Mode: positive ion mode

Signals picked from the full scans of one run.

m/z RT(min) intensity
100.514 17.84 6.7e2
139.997 17.84 4.3e2
101.972 17.84 3.4e2
117.966 17.84 3.0e2
133.984 17.84 2.3e2
143.000 17.84 1.9e2
182.974 17.85 2.0e2
137.973 17.85 1.8e2
304.903 17.85 7.5e1
179.002 17.85 6.7e1
224.002 17.85 6.5e1
109.974 17.85 6.3e1
110.983 17.85 4.7e1
308.901 17.85 3.8e1
183.974 17.85 3.7e1
525.746 17.85 3.2e1
105.963 17.85 2.7e1
258.893 17.87 1.0e2
270.903 17.87 6.9e1
153.970 17.87 3.2e1
108.969 17.89 8.5e1
241.896 17.89 4.0e1
110.025 17.89 2.8e1
270.898 17.92 6.3e1
149.962 17.92 4.3e1
523.736 17.92 2.4e1
160.974 17.92 2.1e1
141.965 17.94 5.4e2
112.964 17.94 1.3e2
142.975 17.94 8.0e1
136.468 17.94 4.0e1
135.976 17.94 2.6e1
158.968 17.96 4.9e2
113.968 17.96 4.9e2
128.959 17.96 1.4e2
246.877 17.96 1.3e2
114.976 17.96 1.2e2
263.879 17.96 7.4e1
111.977 17.96 6.4e1
139.972 17.96 6.0e1
494.838 17.96 5.4e1
127.462 17.96 2.2e1
201.022 17.96 2.2e1
303.898 17.97 1.6e2
453.809 17.97 1.3e2
408.806 17.97 1.2e2
159.977 17.97 9.0e1
156.977 17.97 5.5e1
117.943 17.99 8.5e1
451.808 17.99 4.2e1
302.870 18.01 7.5e1
478.724 18.01 3.3e1
176.984 18.01 2.2e1
474.718 18.01 2.0e1
130.974 18.02 1.5e2
301.877 18.02 6.6e1
410.810 18.02 5.2e1
255.870 18.02 3.6e1
449.791 18.02 3.2e1
636.626 18.02 2.5e1
412.810 18.02 2.4e1
418.806 18.02 2.4e1
305.917 18.02 2.1e1
253.869 18.04 3.4e1
638.633 18.04 2.4e1
300.872 18.06 6.7e1
257.862 18.06 5.6e1
519.701 18.06 2.9e1
448.785 18.06 2.4e1
185.932 18.06 2.0e1
112.021 18.06 2.0e1
445.789 18.07 3.1e1
521.703 18.07 2.4e1
642.624 18.07 2.0e1
439.782 18.09 2.7e1
404.761 18.09 2.3e1
708.573 18.09 2.2e1
446.793 18.11 2.6e1
444.785 18.13 2.5e1
285.851 18.13 2.3e1
270.876 18.14 2.2e1
301.870 18.18 4.5e1
185.993 18.18 2.0e1
401.765 18.21 2.1e1
156.973 18.23 2.9e1
154.975 18.24 4.1e1
439.788 18.26 2.0e1
182.975 18.33 3.4e1
300.875 18.33 2.7e1
383.860 18.35 2.1e1
143.001 18.38 2.0e1
114.976 18.40 3.8e1
142.972 18.40 2.3e1
154.973 18.43 3.3e1
117.969 18.43 2.4e1
182.979 18.48 2.3e1
145.938 18.50 5.3e1
142.999 18.50 2.3e1
140.962 18.62 2.5e1
182.972 18.67 2.7e1
147.958 18.67 2.2e1
125.970 18.67 2.1e1
113.969 18.69 2.0e1
142.998 18.70 3.2e1
186.973 18.76 9.8e1
297.100 18.76 2.5e1
154.977 18.81 2.9e1
113.972 18.81 2.2e1
297.092 18.86 2.7e1
114.970 18.89 2.8e1
147.960 18.91 2.3e1
125.973 18.93 2.1e1
182.976 18.94 3.1e1
223.078 18.94 2.1e1
140.957 19.03 2.3e1
113.970 19.06 2.3e1
281.065 19.08 3.3e1
297.096 19.11 2.9e1
145.934 19.18 4.4e1
182.973 19.40 3.0e1
